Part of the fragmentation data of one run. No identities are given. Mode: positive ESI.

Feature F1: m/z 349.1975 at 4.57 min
Mz 86.099 Int 0.17
Mz 107.068 Int 0.20
Mz 109.104 Int 0.21
Mz 111.079 Int 0.15
Mz 136.093 Int 0.15
Mz 149.133 Int 0.21
Mz 187.119 Int 0.16
Mz 195.123 Int 0.18
Mz 210.150 Int 0.16
Mz 223.046 Int 0.16
Mz 289.138 Int 0.21
Mz 296.226 Int 0.20
Mz 347.187 Int 0.56
Mz 349.197 Int 1.00

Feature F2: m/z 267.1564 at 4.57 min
Mz 101.061 Int 0.12
Mz 107.082 Int 0.11
Mz 133.101 Int 0.12
Mz 136.936 Int 0.12
Mz 149.138 Int 0.15
Mz 154.061 Int 0.11
Mz 172.095 Int 0.16
Mz 186.112 Int 0.22
Mz 197.141 Int 0.13
Mz 203.160 Int 0.12
Mz 221.161 Int 0.19
Mz 247.091 Int 0.12
Mz 249.184 Int 0.11
Mz 267.154 Int 1.00

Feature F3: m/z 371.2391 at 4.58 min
Mz 114.094 Int 0.11
Mz 153.090 Int 0.11
Mz 166.100 Int 0.11
Mz 167.148 Int 0.13
Mz 171.103 Int 0.13
Mz 193.048 Int 0.12
Mz 198.150 Int 0.12
Mz 267.078 Int 0.12
Mz 270.072 Int 0.12
Mz 277.225 Int 0.12
Mz 317.080 Int 0.11
Mz 369.191 Int 0.14
Mz 369.241 Int 0.11
Mz 371.239 Int 1.00

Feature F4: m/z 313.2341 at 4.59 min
Mz 95.050 Int 0.10
Mz 128.139 Int 0.15
Mz 137.132 Int 0.12
Mz 185.028 Int 0.11
Mz 211.177 Int 0.12
Mz 274.096 Int 0.10
Mz 277.213 Int 0.12
Mz 293.215 Int 0.12
Mz 295.136 Int 0.17
Mz 295.225 Int 0.22
Mz 296.142 Int 0.11
Mz 297.212 Int 0.12
Mz 311.178 Int 0.11
Mz 313.233 Int 1.00

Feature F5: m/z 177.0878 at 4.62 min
Mz 95.086 Int 0.50
Mz 108.037 Int 0.25
Mz 130.089 Int 0.51
Mz 149.141 Int 0.38
Mz 150.016 Int 0.45
Mz 151.111 Int 0.59
Mz 153.048 Int 0.66
Mz 157.999 Int 0.36
Mz 160.038 Int 0.40
Mz 161.978 Int 0.40
Mz 165.067 Int 0.55
Mz 166.074 Int 0.35
Mz 167.039 Int 0.34
Mz 177.086 Int 1.00

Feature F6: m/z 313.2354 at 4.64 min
Mz 117.070 Int 0.19
Mz 123.117 Int 0.14
Mz 125.081 Int 0.12
Mz 149.138 Int 0.15
Mz 185.099 Int 0.13
Mz 208.146 Int 0.13
Mz 209.155 Int 0.25
Mz 236.085 Int 0.16
Mz 277.214 Int 0.21
Mz 295.136 Int 0.17
Mz 295.227 Int 0.17
Mz 297.117 Int 0.16
Mz 311.219 Int 0.19
Mz 313.234 Int 1.00

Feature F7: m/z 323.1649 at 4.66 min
Mz 133.060 Int 0.27
Mz 151.073 Int 0.42
Mz 155.141 Int 0.44
Mz 157.066 Int 0.20
Mz 176.082 Int 0.28
Mz 177.089 Int 0.38
Mz 181.074 Int 0.18
Mz 185.096 Int 0.29
Mz 199.158 Int 0.19
Mz 227.094 Int 0.17
Mz 249.055 Int 0.19
Mz 295.173 Int 0.21
Mz 308.131 Int 0.24
Mz 323.166 Int 1.00

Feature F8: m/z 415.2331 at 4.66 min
Mz 97.102 Int 0.37
Mz 125.100 Int 0.37
Mz 131.086 Int 0.57
Mz 138.064 Int 0.30
Mz 143.106 Int 0.42
Mz 144.067 Int 0.29
Mz 167.072 Int 0.44
Mz 181.048 Int 0.45
Mz 225.112 Int 0.30
Mz 227.127 Int 0.31
Mz 344.151 Int 0.33
Mz 353.071 Int 0.32
Mz 413.218 Int 0.52
Mz 415.233 Int 1.00

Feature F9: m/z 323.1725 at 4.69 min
Mz 99.045 Int 0.49
Mz 109.103 Int 0.56
Mz 138.039 Int 0.61
Mz 155.139 Int 0.74
Mz 163.147 Int 0.55
Mz 177.116 Int 0.51
Mz 227.154 Int 0.49
Mz 231.075 Int 0.51
Mz 235.130 Int 0.63
Mz 237.158 Int 0.53
Mz 243.173 Int 0.53
Mz 285.183 Int 0.64
Mz 289.200 Int 0.76
Mz 321.200 Int 1.00

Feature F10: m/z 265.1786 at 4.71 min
Mz 99.043 Int 0.47
Mz 107.089 Int 0.46
Mz 124.892 Int 0.47
Mz 125.068 Int 0.52
Mz 127.110 Int 0.97
Mz 149.021 Int 0.63
Mz 157.061 Int 0.47
Mz 169.080 Int 0.51
Mz 169.129 Int 0.51
Mz 173.111 Int 0.47
Mz 205.159 Int 0.73
Mz 236.122 Int 0.47
Mz 247.166 Int 0.75
Mz 265.176 Int 1.00

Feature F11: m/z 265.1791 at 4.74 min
Mz 97.103 Int 0.32
Mz 121.104 Int 0.47
Mz 125.097 Int 0.32
Mz 137.132 Int 0.32
Mz 149.024 Int 0.33
Mz 183.105 Int 0.33
Mz 205.156 Int 0.50
Mz 206.163 Int 0.31
Mz 234.098 Int 0.35
Mz 237.177 Int 0.32
Mz 247.069 Int 0.31
Mz 252.133 Int 0.34
Mz 257.136 Int 0.29
Mz 265.177 Int 1.00

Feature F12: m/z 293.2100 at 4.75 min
Mz 107.048 Int 0.46
Mz 127.081 Int 0.37
Mz 145.106 Int 0.37
Mz 151.108 Int 0.48
Mz 183.100 Int 0.41
Mz 189.088 Int 0.50
Mz 191.102 Int 0.35
Mz 195.136 Int 0.36
Mz 237.155 Int 0.37
Mz 239.193 Int 0.41
Mz 257.155 Int 0.35
Mz 275.197 Int 0.53
Mz 277.216 Int 0.60
Mz 293.213 Int 1.00

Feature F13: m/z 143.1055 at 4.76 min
Mz 84.092 Int 0.20
Mz 84.963 Int 0.33
Mz 97.098 Int 0.25
Mz 98.066 Int 0.23
Mz 102.967 Int 0.18
Mz 124.990 Int 0.24
Mz 125.097 Int 0.16
Mz 125.985 Int 0.22
Mz 143.104 Int 1.00

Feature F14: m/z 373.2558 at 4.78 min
Mz 133.069 Int 0.19
Mz 147.115 Int 0.20
Mz 171.100 Int 0.30
Mz 183.099 Int 0.25
Mz 183.132 Int 0.18
Mz 199.130 Int 0.27
Mz 211.132 Int 0.26
Mz 275.216 Int 0.19
Mz 280.156 Int 0.18
Mz 293.208 Int 0.26
Mz 313.207 Int 0.18
Mz 357.086 Int 0.27
Mz 371.237 Int 0.44
Mz 373.254 Int 1.00

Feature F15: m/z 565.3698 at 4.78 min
Mz 157.101 Int 0.09
Mz 177.054 Int 0.12
Mz 187.073 Int 0.09
Mz 188.105 Int 0.13
Mz 283.160 Int 0.08
Mz 341.129 Int 0.09
Mz 350.021 Int 0.09
Mz 389.224 Int 0.08
Mz 449.283 Int 0.08
Mz 546.337 Int 0.08
Mz 562.340 Int 0.20
Mz 562.675 Int 0.09
Mz 563.356 Int 0.50
Mz 565.369 Int 1.00

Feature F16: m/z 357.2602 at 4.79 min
Mz 111.045 Int 0.25
Mz 133.101 Int 0.45
Mz 137.097 Int 0.25
Mz 157.086 Int 0.28
Mz 166.161 Int 0.24
Mz 181.119 Int 0.25
Mz 182.030 Int 0.28
Mz 196.115 Int 0.26
Mz 265.032 Int 0.24
Mz 329.235 Int 0.30
Mz 355.207 Int 0.39
Mz 355.277 Int 0.28
Mz 355.345 Int 0.25
Mz 357.264 Int 1.00

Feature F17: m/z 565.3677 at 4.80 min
Mz 235.151 Int 0.08
Mz 260.112 Int 0.09
Mz 309.151 Int 0.08
Mz 323.163 Int 0.11
Mz 351.210 Int 0.08
Mz 365.194 Int 0.10
Mz 401.239 Int 0.08
Mz 505.335 Int 0.08
Mz 545.333 Int 0.09
Mz 562.316 Int 0.14
Mz 562.343 Int 0.13
Mz 563.278 Int 0.08
Mz 563.350 Int 0.68
Mz 565.370 Int 1.00

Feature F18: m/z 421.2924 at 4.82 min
Mz 123.037 Int 0.06
Mz 147.082 Int 0.06
Mz 149.061 Int 0.06
Mz 188.069 Int 0.06
Mz 215.134 Int 0.07
Mz 219.115 Int 0.06
Mz 251.143 Int 0.07
Mz 333.179 Int 0.07
Mz 339.186 Int 0.06
Mz 403.282 Int 0.14
Mz 404.283 Int 0.07
Mz 419.243 Int 0.14
Mz 419.277 Int 0.14
Mz 421.291 Int 1.00

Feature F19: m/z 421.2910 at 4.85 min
Mz 93.067 Int 0.05
Mz 97.066 Int 0.06
Mz 149.019 Int 0.05
Mz 151.111 Int 0.06
Mz 179.148 Int 0.05
Mz 199.145 Int 0.05
Mz 233.170 Int 0.05
Mz 235.212 Int 0.05
Mz 282.156 Int 0.05
Mz 388.095 Int 0.05
Mz 403.280 Int 0.13
Mz 419.251 Int 0.05
Mz 419.272 Int 0.12
Mz 421.291 Int 1.00

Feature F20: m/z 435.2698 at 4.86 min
Mz 109.064 Int 0.12
Mz 111.079 Int 0.12
Mz 155.140 Int 0.19
Mz 186.117 Int 0.12
Mz 198.085 Int 0.15
Mz 264.181 Int 0.17
Mz 289.175 Int 0.12
Mz 305.210 Int 0.11
Mz 324.669 Int 0.13
Mz 358.199 Int 0.12
Mz 363.206 Int 0.13
Mz 433.217 Int 0.13
Mz 433.254 Int 0.42
Mz 435.271 Int 1.00

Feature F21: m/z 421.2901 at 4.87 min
Mz 117.099 Int 0.06
Mz 195.003 Int 0.06
Mz 198.046 Int 0.06
Mz 202.107 Int 0.07
Mz 231.147 Int 0.06
Mz 239.097 Int 0.06
Mz 243.104 Int 0.06
Mz 361.242 Int 0.08
Mz 401.247 Int 0.06
Mz 402.199 Int 0.06
Mz 403.280 Int 0.14
Mz 419.233 Int 0.08
Mz 419.275 Int 0.20
Mz 421.292 Int 1.00

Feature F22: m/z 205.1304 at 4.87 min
Mz 93.067 Int 0.15
Mz 119.087 Int 0.22
Mz 130.079 Int 0.15
Mz 137.045 Int 0.18
Mz 149.102 Int 0.18
Mz 162.101 Int 0.20
Mz 170.064 Int 0.17
Mz 170.095 Int 0.17
Mz 171.108 Int 0.17
Mz 175.086 Int 0.22
Mz 187.130 Int 0.17
Mz 191.069 Int 0.15
Mz 202.110 Int 0.29
Mz 205.130 Int 1.00

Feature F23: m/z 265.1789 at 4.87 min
Mz 85.027 Int 0.43
Mz 93.071 Int 0.53
Mz 102.091 Int 0.41
Mz 109.060 Int 0.42
Mz 126.101 Int 0.41
Mz 133.090 Int 0.63
Mz 137.059 Int 0.40
Mz 147.082 Int 0.45
Mz 167.116 Int 0.53
Mz 191.108 Int 0.51
Mz 224.113 Int 0.41
Mz 247.130 Int 0.70
Mz 247.166 Int 0.68
Mz 265.178 Int 1.00

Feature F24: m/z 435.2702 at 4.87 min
Mz 99.082 Int 0.11
Mz 123.121 Int 0.11
Mz 159.118 Int 0.14
Mz 184.077 Int 0.11
Mz 199.105 Int 0.14
Mz 205.137 Int 0.12
Mz 211.148 Int 0.11
Mz 245.148 Int 0.17
Mz 263.219 Int 0.11
Mz 353.093 Int 0.12
Mz 357.180 Int 0.11
Mz 419.237 Int 0.11
Mz 433.263 Int 0.28
Mz 435.271 Int 1.00

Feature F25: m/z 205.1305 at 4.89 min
Mz 109.102 Int 0.13
Mz 130.085 Int 0.16
Mz 132.057 Int 0.12
Mz 148.837 Int 0.11
Mz 153.068 Int 0.12
Mz 171.126 Int 0.11
Mz 172.082 Int 0.13
Mz 175.086 Int 0.12
Mz 178.061 Int 0.13
Mz 178.116 Int 0.13
Mz 182.097 Int 0.14
Mz 185.106 Int 0.13
Mz 187.101 Int 0.11
Mz 205.128 Int 1.00

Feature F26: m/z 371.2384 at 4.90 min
Mz 102.067 Int 0.09
Mz 104.047 Int 0.10
Mz 109.064 Int 0.12
Mz 140.118 Int 0.10
Mz 147.116 Int 0.10
Mz 199.063 Int 0.10
Mz 207.165 Int 0.10
Mz 216.158 Int 0.09
Mz 247.206 Int 0.20
Mz 293.204 Int 0.18
Mz 337.237 Int 0.14
Mz 355.240 Int 0.15
Mz 369.137 Int 0.10
Mz 371.241 Int 1.00

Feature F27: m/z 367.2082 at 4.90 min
Mz 97.066 Int 0.39
Mz 123.114 Int 0.42
Mz 145.106 Int 0.49
Mz 155.143 Int 0.71
Mz 163.110 Int 0.46
Mz 182.097 Int 0.42
Mz 233.155 Int 0.41
Mz 257.151 Int 0.41
Mz 308.106 Int 0.45
Mz 332.232 Int 0.41
Mz 333.214 Int 0.53
Mz 349.235 Int 0.42
Mz 365.191 Int 0.80
Mz 367.212 Int 1.00

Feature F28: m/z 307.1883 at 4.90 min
Mz 89.062 Int 0.29
Mz 133.081 Int 0.50
Mz 137.059 Int 0.41
Mz 163.076 Int 0.34
Mz 229.085 Int 0.28
Mz 235.076 Int 0.33
Mz 267.102 Int 0.27
Mz 273.187 Int 0.27
Mz 289.176 Int 0.29
Mz 291.195 Int 1.00
Mz 291.253 Int 0.28
Mz 305.174 Int 0.34
Mz 305.215 Int 0.29
Mz 307.185 Int 0.61

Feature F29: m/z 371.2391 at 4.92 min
Mz 95.038 Int 0.10
Mz 95.085 Int 0.11
Mz 117.071 Int 0.11
Mz 145.065 Int 0.10
Mz 167.104 Int 0.11
Mz 179.108 Int 0.16
Mz 193.120 Int 0.10
Mz 193.158 Int 0.11
Mz 285.192 Int 0.13
Mz 296.147 Int 0.11
Mz 335.219 Int 0.10
Mz 337.237 Int 0.16
Mz 369.293 Int 0.23
Mz 371.239 Int 1.00

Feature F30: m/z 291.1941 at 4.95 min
Mz 95.085 Int 0.23
Mz 135.118 Int 0.24
Mz 151.095 Int 0.26
Mz 151.119 Int 0.26
Mz 155.114 Int 0.22
Mz 161.093 Int 0.31
Mz 163.108 Int 0.39
Mz 198.141 Int 0.23
Mz 199.074 Int 0.24
Mz 217.159 Int 0.28
Mz 273.184 Int 0.46
Mz 275.195 Int 0.26
Mz 289.168 Int 0.34
Mz 291.191 Int 1.00

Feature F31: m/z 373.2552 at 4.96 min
Mz 110.101 Int 0.18
Mz 127.115 Int 0.16
Mz 129.057 Int 0.29
Mz 217.153 Int 0.15
Mz 219.138 Int 0.17
Mz 221.073 Int 0.16
Mz 245.120 Int 0.17
Mz 273.178 Int 0.16
Mz 308.924 Int 0.15
Mz 327.221 Int 0.15
Mz 337.243 Int 0.18
Mz 355.209 Int 0.17
Mz 371.237 Int 0.44
Mz 373.255 Int 1.00

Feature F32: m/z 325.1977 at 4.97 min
Mz 83.072 Int 0.49
Mz 132.101 Int 0.40
Mz 155.104 Int 0.51
Mz 166.092 Int 0.41
Mz 170.124 Int 0.40
Mz 205.121 Int 0.48
Mz 208.136 Int 0.66
Mz 243.120 Int 0.41
Mz 263.201 Int 0.41
Mz 307.190 Int 0.72
Mz 309.212 Int 0.50
Mz 323.118 Int 0.49
Mz 323.180 Int 0.82
Mz 325.197 Int 1.00

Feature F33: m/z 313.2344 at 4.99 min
Mz 89.064 Int 0.16
Mz 109.099 Int 0.23
Mz 151.106 Int 0.16
Mz 171.100 Int 0.22
Mz 235.084 Int 0.17
Mz 241.085 Int 0.22
Mz 241.195 Int 0.20
Mz 251.203 Int 0.19
Mz 277.219 Int 0.23
Mz 293.212 Int 0.18
Mz 295.133 Int 0.19
Mz 295.225 Int 0.18
Mz 311.226 Int 0.30
Mz 313.235 Int 1.00

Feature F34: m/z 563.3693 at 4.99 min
Mz 107.085 Int 0.05
Mz 157.094 Int 0.03
Mz 173.085 Int 0.03
Mz 177.054 Int 0.06
Mz 201.121 Int 0.05
Mz 225.153 Int 0.03
Mz 275.061 Int 0.03
Mz 279.095 Int 0.03
Mz 295.244 Int 0.03
Mz 373.151 Int 0.03
Mz 387.204 Int 0.03
Mz 525.264 Int 0.03
Mz 561.337 Int 0.09
Mz 563.376 Int 1.00

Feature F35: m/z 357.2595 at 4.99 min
Mz 124.087 Int 0.19
Mz 132.092 Int 0.20
Mz 135.081 Int 0.20
Mz 155.106 Int 0.19
Mz 165.056 Int 0.22
Mz 169.065 Int 0.20
Mz 173.116 Int 0.20
Mz 180.096 Int 0.20
Mz 217.162 Int 0.28
Mz 227.066 Int 0.22
Mz 254.052 Int 0.19
Mz 277.214 Int 0.28
Mz 355.279 Int 0.38
Mz 357.260 Int 1.00

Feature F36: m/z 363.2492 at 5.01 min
Mz 83.089 Int 0.10
Mz 104.073 Int 0.10
Mz 111.044 Int 0.08
Mz 175.078 Int 0.08
Mz 175.145 Int 0.09
Mz 197.962 Int 0.09
Mz 225.118 Int 0.09
Mz 263.079 Int 0.08
Mz 270.824 Int 0.08
Mz 283.095 Int 0.08
Mz 334.268 Int 0.08
Mz 345.239 Int 0.12
Mz 361.232 Int 0.17
Mz 363.249 Int 1.00

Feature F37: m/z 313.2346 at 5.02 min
Mz 107.051 Int 0.15
Mz 185.125 Int 0.12
Mz 190.070 Int 0.12
Mz 193.169 Int 0.11
Mz 213.059 Int 0.12
Mz 218.109 Int 0.12
Mz 238.047 Int 0.12
Mz 263.083 Int 0.10
Mz 277.216 Int 0.14
Mz 293.214 Int 0.14
Mz 295.128 Int 0.17
Mz 295.220 Int 0.14
Mz 311.225 Int 0.15
Mz 313.236 Int 1.00

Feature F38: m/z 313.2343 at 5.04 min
Mz 95.084 Int 0.16
Mz 111.088 Int 0.16
Mz 147.120 Int 0.16
Mz 161.123 Int 0.16
Mz 175.152 Int 0.16
Mz 194.116 Int 0.16
Mz 203.188 Int 0.21
Mz 227.124 Int 0.16
Mz 253.251 Int 0.17
Mz 278.215 Int 0.17
Mz 294.243 Int 0.16
Mz 295.227 Int 0.21
Mz 295.692 Int 0.16
Mz 313.235 Int 1.00

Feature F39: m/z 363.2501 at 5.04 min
Mz 89.059 Int 0.18
Mz 95.090 Int 0.13
Mz 97.098 Int 0.25
Mz 111.088 Int 0.13
Mz 155.077 Int 0.15
Mz 157.088 Int 0.15
Mz 160.053 Int 0.12
Mz 173.093 Int 0.17
Mz 179.073 Int 0.13
Mz 217.124 Int 0.12
Mz 307.141 Int 0.12
Mz 334.112 Int 0.12
Mz 361.232 Int 0.17
Mz 363.249 Int 1.00

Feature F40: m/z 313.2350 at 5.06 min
Mz 109.100 Int 0.31
Mz 129.072 Int 0.36
Mz 137.097 Int 0.34
Mz 149.135 Int 0.24
Mz 179.142 Int 0.34
Mz 197.163 Int 0.24
Mz 199.231 Int 0.23
Mz 223.168 Int 0.23
Mz 225.103 Int 0.27
Mz 277.220 Int 0.30
Mz 293.211 Int 0.31
Mz 295.228 Int 0.67
Mz 296.229 Int 0.47
Mz 313.233 Int 1.00

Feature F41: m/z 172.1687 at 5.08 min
Mz 97.100 Int 0.06
Mz 102.091 Int 0.07
Mz 125.130 Int 0.07
Mz 132.057 Int 0.06
Mz 135.079 Int 0.06
Mz 137.090 Int 0.05
Mz 141.059 Int 0.07
Mz 154.098 Int 0.05
Mz 155.101 Int 0.05
Mz 155.117 Int 0.07
Mz 161.083 Int 0.06
Mz 162.061 Int 0.12
Mz 168.066 Int 0.06
Mz 172.168 Int 1.00

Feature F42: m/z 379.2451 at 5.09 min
Mz 93.069 Int 0.51
Mz 107.068 Int 0.36
Mz 117.090 Int 0.36
Mz 123.130 Int 0.33
Mz 151.080 Int 0.36
Mz 168.123 Int 0.42
Mz 176.151 Int 0.33
Mz 209.161 Int 0.39
Mz 216.123 Int 0.43
Mz 219.147 Int 0.34
Mz 309.144 Int 0.57
Mz 319.112 Int 0.39
Mz 377.232 Int 0.56
Mz 379.246 Int 1.00

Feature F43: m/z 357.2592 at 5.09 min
Mz 95.083 Int 0.17
Mz 117.065 Int 0.27
Mz 126.099 Int 0.17
Mz 133.062 Int 0.19
Mz 186.095 Int 0.19
Mz 189.082 Int 0.19
Mz 217.158 Int 0.20
Mz 265.116 Int 0.21
Mz 317.176 Int 0.17
Mz 339.258 Int 0.23
Mz 341.199 Int 0.27
Mz 355.208 Int 0.20
Mz 355.282 Int 0.54
Mz 357.260 Int 1.00

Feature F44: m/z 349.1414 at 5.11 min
Mz 94.065 Int 0.20
Mz 95.083 Int 0.22
Mz 120.089 Int 0.18
Mz 123.117 Int 0.18
Mz 141.090 Int 0.17
Mz 163.108 Int 0.21
Mz 210.084 Int 0.18
Mz 262.075 Int 0.18
Mz 288.155 Int 0.24
Mz 303.292 Int 0.19
Mz 321.190 Int 0.19
Mz 347.183 Int 0.43
Mz 347.315 Int 0.24
Mz 349.136 Int 1.00

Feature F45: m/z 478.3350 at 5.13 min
Mz 137.057 Int 0.22
Mz 143.104 Int 0.32
Mz 177.111 Int 0.22
Mz 189.096 Int 0.25
Mz 209.122 Int 0.21
Mz 219.253 Int 0.22
Mz 298.279 Int 0.28
Mz 316.285 Int 0.41
Mz 317.293 Int 0.32
Mz 358.300 Int 0.33
Mz 463.240 Int 0.26
Mz 475.295 Int 0.24
Mz 476.269 Int 0.25
Mz 478.339 Int 1.00

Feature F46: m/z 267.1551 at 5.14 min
Mz 81.068 Int 0.14
Mz 95.088 Int 0.27
Mz 97.027 Int 0.15
Mz 99.045 Int 0.13
Mz 99.078 Int 0.15
Mz 101.059 Int 0.20
Mz 113.104 Int 0.13
Mz 135.116 Int 0.14
Mz 197.115 Int 0.14
Mz 249.147 Int 0.32
Mz 251.167 Int 0.33
Mz 252.003 Int 0.13
Mz 260.106 Int 0.18
Mz 267.153 Int 1.00

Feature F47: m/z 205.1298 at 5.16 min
Mz 125.092 Int 0.14
Mz 130.075 Int 0.13
Mz 130.091 Int 0.19
Mz 141.088 Int 0.16
Mz 145.044 Int 0.14
Mz 149.022 Int 0.11
Mz 165.099 Int 0.15
Mz 178.117 Int 0.37
Mz 186.953 Int 0.13
Mz 187.032 Int 0.15
Mz 193.097 Int 0.18
Mz 197.110 Int 0.17
Mz 203.108 Int 0.13
Mz 205.129 Int 1.00

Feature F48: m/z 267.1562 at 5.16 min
Mz 95.048 Int 0.29
Mz 95.084 Int 0.23
Mz 112.007 Int 0.30
Mz 123.077 Int 0.36
Mz 154.095 Int 0.21
Mz 169.120 Int 0.32
Mz 181.122 Int 0.26
Mz 189.167 Int 0.21
Mz 249.146 Int 0.38
Mz 249.262 Int 0.21
Mz 251.142 Int 0.28
Mz 251.206 Int 0.22
Mz 263.144 Int 0.26
Mz 267.154 Int 1.00

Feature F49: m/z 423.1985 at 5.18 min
Mz 133.088 Int 0.10
Mz 183.099 Int 0.09
Mz 184.086 Int 0.09
Mz 184.126 Int 0.09
Mz 203.027 Int 0.11
Mz 238.103 Int 0.10
Mz 242.176 Int 0.11
Mz 305.171 Int 0.18
Mz 327.176 Int 0.10
Mz 338.699 Int 0.10
Mz 365.157 Int 0.12
Mz 386.268 Int 0.13
Mz 421.252 Int 0.11
Mz 423.198 Int 1.00

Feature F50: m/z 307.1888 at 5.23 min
Mz 131.074 Int 0.34
Mz 133.089 Int 0.31
Mz 137.059 Int 0.34
Mz 167.106 Int 0.41
Mz 193.125 Int 0.44
Mz 205.088 Int 0.36
Mz 207.078 Int 0.32
Mz 229.085 Int 0.48
Mz 235.074 Int 0.35
Mz 267.102 Int 0.78
Mz 289.179 Int 0.34
Mz 291.194 Int 0.44
Mz 291.252 Int 0.61
Mz 307.188 Int 1.00

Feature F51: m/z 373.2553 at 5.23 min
Mz 81.072 Int 0.25
Mz 89.057 Int 0.22
Mz 113.098 Int 0.26
Mz 151.116 Int 0.21
Mz 193.080 Int 0.28
Mz 257.174 Int 0.24
Mz 261.149 Int 0.24
Mz 270.075 Int 0.26
Mz 278.199 Int 0.26
Mz 324.698 Int 0.24
Mz 339.285 Int 0.24
Mz 355.263 Int 0.22
Mz 371.235 Int 0.36
Mz 373.255 Int 1.00

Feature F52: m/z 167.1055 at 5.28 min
Mz 77.033 Int 0.15
Mz 84.957 Int 0.21
Mz 105.070 Int 0.15
Mz 107.082 Int 0.17
Mz 116.968 Int 0.22
Mz 124.088 Int 0.21
Mz 139.980 Int 0.14
Mz 141.979 Int 0.14
Mz 143.996 Int 0.19
Mz 149.099 Int 0.15
Mz 149.950 Int 0.17
Mz 161.098 Int 0.27
Mz 163.070 Int 0.26
Mz 167.104 Int 1.00

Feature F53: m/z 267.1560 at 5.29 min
Mz 97.064 Int 0.13
Mz 101.058 Int 0.12
Mz 141.085 Int 0.13
Mz 153.164 Int 0.13
Mz 161.078 Int 0.12
Mz 178.164 Int 0.13
Mz 180.144 Int 0.12
Mz 203.139 Int 0.13
Mz 205.192 Int 0.15
Mz 209.079 Int 0.17
Mz 214.129 Int 0.15
Mz 249.147 Int 0.18
Mz 249.180 Int 0.13
Mz 267.158 Int 1.00

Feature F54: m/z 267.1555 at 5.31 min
Mz 81.070 Int 0.10
Mz 128.114 Int 0.09
Mz 138.090 Int 0.08
Mz 153.056 Int 0.08
Mz 153.093 Int 0.08
Mz 165.069 Int 0.08
Mz 166.079 Int 0.10
Mz 167.106 Int 0.15
Mz 209.114 Int 0.13
Mz 213.155 Int 0.09
Mz 248.083 Int 0.08
Mz 250.154 Int 0.09
Mz 259.142 Int 0.09
Mz 267.155 Int 1.00

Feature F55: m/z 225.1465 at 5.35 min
Mz 97.098 Int 0.31
Mz 99.080 Int 0.29
Mz 133.104 Int 0.34
Mz 141.917 Int 0.29
Mz 143.066 Int 0.36
Mz 153.056 Int 0.36
Mz 154.053 Int 0.39
Mz 163.109 Int 0.31
Mz 189.127 Int 0.32
Mz 193.097 Int 0.31
Mz 202.099 Int 0.31
Mz 209.157 Int 0.30
Mz 209.186 Int 0.29
Mz 225.146 Int 1.00

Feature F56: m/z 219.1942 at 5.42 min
Mz 107.069 Int 1.00
Mz 135.113 Int 0.35
Mz 143.056 Int 0.47
Mz 151.087 Int 0.35
Mz 157.158 Int 0.35
Mz 158.080 Int 0.66
Mz 171.001 Int 0.41
Mz 174.088 Int 0.35
Mz 186.105 Int 0.39
Mz 186.136 Int 0.39
Mz 201.124 Int 0.35
Mz 206.100 Int 0.38
Mz 209.154 Int 0.40
Mz 219.193 Int 0.55

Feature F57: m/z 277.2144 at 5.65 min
Mz 93.071 Int 0.44
Mz 137.096 Int 0.51
Mz 149.022 Int 0.53
Mz 149.131 Int 0.44
Mz 158.089 Int 0.44
Mz 159.118 Int 0.39
Mz 163.108 Int 0.37
Mz 163.156 Int 0.51
Mz 207.137 Int 0.54
Mz 208.134 Int 0.39
Mz 217.127 Int 0.45
Mz 234.140 Int 0.38
Mz 261.146 Int 0.38
Mz 277.213 Int 1.00

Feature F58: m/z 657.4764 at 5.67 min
Mz 115.072 Int 0.42
Mz 117.089 Int 1.00
Mz 171.101 Int 0.30
Mz 175.132 Int 0.85
Mz 227.127 Int 0.89
Mz 233.175 Int 0.49
Mz 291.213 Int 0.31
Mz 335.218 Int 0.33
Mz 407.304 Int 0.28
Mz 415.234 Int 0.35
Mz 451.228 Int 0.27
Mz 655.341 Int 0.33
Mz 655.420 Int 0.30
Mz 657.469 Int 0.73

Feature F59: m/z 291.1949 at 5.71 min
Mz 86.029 Int 0.18
Mz 107.048 Int 0.25
Mz 109.103 Int 0.16
Mz 121.961 Int 0.19
Mz 129.054 Int 0.17
Mz 133.101 Int 0.27
Mz 149.096 Int 0.28
Mz 151.111 Int 0.22
Mz 163.116 Int 0.19
Mz 169.109 Int 0.17
Mz 273.181 Int 0.22
Mz 273.229 Int 0.16
Mz 275.203 Int 0.31
Mz 291.193 Int 1.00

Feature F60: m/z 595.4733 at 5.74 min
Mz 145.122 Int 1.00
Mz 146.129 Int 0.27
Mz 165.066 Int 0.24
Mz 199.115 Int 0.25
Mz 281.157 Int 0.25
Mz 295.136 Int 0.54
Mz 314.131 Int 0.24
Mz 345.207 Int 0.26
Mz 423.196 Int 0.35
Mz 575.279 Int 0.38
Mz 593.274 Int 0.27
Mz 593.314 Int 0.25
Mz 593.388 Int 0.41
Mz 595.469 Int 0.28

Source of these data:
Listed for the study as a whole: Homo sapiens, environmental samples
Mass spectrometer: maXis
Preparation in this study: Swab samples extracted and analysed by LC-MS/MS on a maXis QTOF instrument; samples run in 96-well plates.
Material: house wall surface
Data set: Amazon skin and environmental samples
